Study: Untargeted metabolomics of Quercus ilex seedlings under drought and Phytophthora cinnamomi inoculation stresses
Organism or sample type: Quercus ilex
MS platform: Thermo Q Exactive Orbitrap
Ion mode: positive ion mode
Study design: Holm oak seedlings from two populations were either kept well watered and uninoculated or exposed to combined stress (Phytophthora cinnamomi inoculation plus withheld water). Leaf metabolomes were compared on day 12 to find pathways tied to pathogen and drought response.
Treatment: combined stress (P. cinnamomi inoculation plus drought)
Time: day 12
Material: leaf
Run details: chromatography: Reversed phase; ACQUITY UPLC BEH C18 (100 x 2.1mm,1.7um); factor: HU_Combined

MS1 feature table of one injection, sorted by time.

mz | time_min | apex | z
196.0026 | 0.31 | 3.4e6 | -
104.9631 | 0.36 | 3.0e6 | -
167.9712 | 0.36 | 2.4e6 | -
175.9848 | 0.36 | 2.4e6 | -
164.9842 | 0.36 | 1.4e6 | -
141.9584 | 0.36 | 3.6e6 | -
184.9852 | 0.36 | 3.5e6 | 1
161.9693 | 0.36 | 3.1e6 | 1
132.9581 | 0.36 | 3.1e6 | -
113.9635 | 0.36 | 2.7e6 | -
150.9686 | 0.36 | 2.1e6 | -
116.9717 | 0.36 | 1.9e6 | -
159.9689 | 0.36 | 1.4e6 | -
191.9716 | 0.37 | 3.9e6 | -
133.0338 | 0.37 | 3.7e6 | -
125.0387 | 0.38 | 1.3e7 | -
149.0023 | 0.38 | 1.1e7 | -
111.0230 | 0.38 | 9.6e6 | -
121.0075 | 0.38 | 6.1e6 | -
139.0179 | 0.38 | 4.3e6 | -
93.0125 | 0.38 | 2.9e6 | -
143.0344 | 0.38 | 2.8e6 | -
167.0127 | 0.38 | 2.1e6 | -
135.0230 | 0.38 | 1.4e6 | -
184.9693 | 0.38 | 1.2e7 | -
198.9849 | 0.38 | 1.1e7 | -
202.9799 | 0.38 | 3.9e6 | -
216.9956 | 0.38 | 3.7e6 | -
170.9899 | 0.38 | 3.2e6 | -
156.9744 | 0.38 | 2.1e6 | -
185.0056 | 0.38 | 1.9e6 | -
186.9670 | 0.38 | 1.8e6 | -
166.9586 | 0.38 | 1.7e6 | -
200.9825 | 0.38 | 1.7e6 | -
207.9853 | 0.38 | 1.4e6 | -
112.0060 | 0.39 | 1.4e7 | -
284.9703 | 0.39 | 3.8e6 | 1
270.9547 | 0.39 | 3.0e6 | -
206.9928 | 0.39 | 2.2e6 | -
298.9860 | 0.39 | 1.7e6 | -
125.0112 | 0.40 | 1.3e7 | -
143.0381 | 0.40 | 1.1e7 | -
139.0334 | 0.40 | 2.6e6 | -
192.9771 | 0.40 | 2.2e6 | -
109.0048 | 0.40 | 1.5e6 | -
84.0112 | 0.40 | 1.4e6 | -
107.0369 | 0.40 | 4.9e6 | -
401.9392 | 0.40 | 4.3e6 | -
173.0656 | 0.40 | 3.8e6 | -
70.9976 | 0.40 | 3.3e6 | -
158.9720 | 0.40 | 2.6e6 | -
346.9793 | 0.40 | 1.7e6 | -
208.9884 | 0.40 | 1.6e6 | -
261.0453 | 0.40 | 1.4e6 | -
100.0241 | 0.41 | 1.3e7 | -
160.0452 | 0.41 | 1.2e7 | 1
129.0030 | 0.41 | 9.3e6 | 1
152.0456 | 0.41 | 9.2e6 | 1
140.9614 | 0.41 | 9.0e6 | -
143.9966 | 0.41 | 8.4e6 | -
166.0248 | 0.41 | 8.2e6 | 1
115.0238 | 0.41 | 7.5e6 | -
184.9596 | 0.41 | 5.2e6 | -
222.9784 | 0.41 | 4.6e6 | -
170.0295 | 0.41 | 3.9e6 | -
245.9414 | 0.41 | 3.7e6 | -
302.9709 | 0.41 | 3.7e6 | 1
270.9448 | 0.41 | 3.6e6 | -
135.9562 | 0.41 | 3.0e6 | -
263.9519 | 0.41 | 2.9e6 | -
156.0502 | 0.41 | 2.8e6 | -
249.9362 | 0.41 | 2.8e6 | -
328.9685 | 0.41 | 2.7e6 | -
124.0243 | 0.41 | 2.4e6 | -
498.9066 | 0.41 | 2.4e6 | -
497.9091 | 0.41 | 2.2e6 | -
205.0042 | 0.41 | 2.2e6 | -
190.9884 | 0.41 | 2.1e6 | -
108.9619 | 0.41 | 2.0e6 | -
144.9806 | 0.41 | 2.0e6 | -
582.8935 | 0.41 | 1.9e6 | 1
469.9144 | 0.41 | 1.9e6 | -
149.9525 | 0.41 | 1.6e6 | -
470.9116 | 0.41 | 1.5e6 | -
181.0015 | 0.41 | 1.5e6 | -
400.9030 | 0.41 | 1.5e6 | -
188.0401 | 0.41 | 1.4e6 | -
417.9524 | 0.41 | 1.4e6 | -
151.9494 | 0.41 | 1.4e6 | -
256.0148 | 0.41 | 1.0e7 | 1
223.9886 | 0.41 | 1.0e7 | 1
268.9474 | 0.41 | 9.6e6 | -
234.9608 | 0.41 | 8.6e6 | 1
82.0136 | 0.41 | 8.3e6 | -
248.9764 | 0.41 | 8.2e6 | 1
70.9794 | 0.41 | 7.7e6 | -
198.9396 | 0.41 | 7.3e6 | -
115.9882 | 0.41 | 7.2e6 | -
236.9940 | 0.41 | 7.1e6 | -
73.0133 | 0.41 | 7.0e6 | -
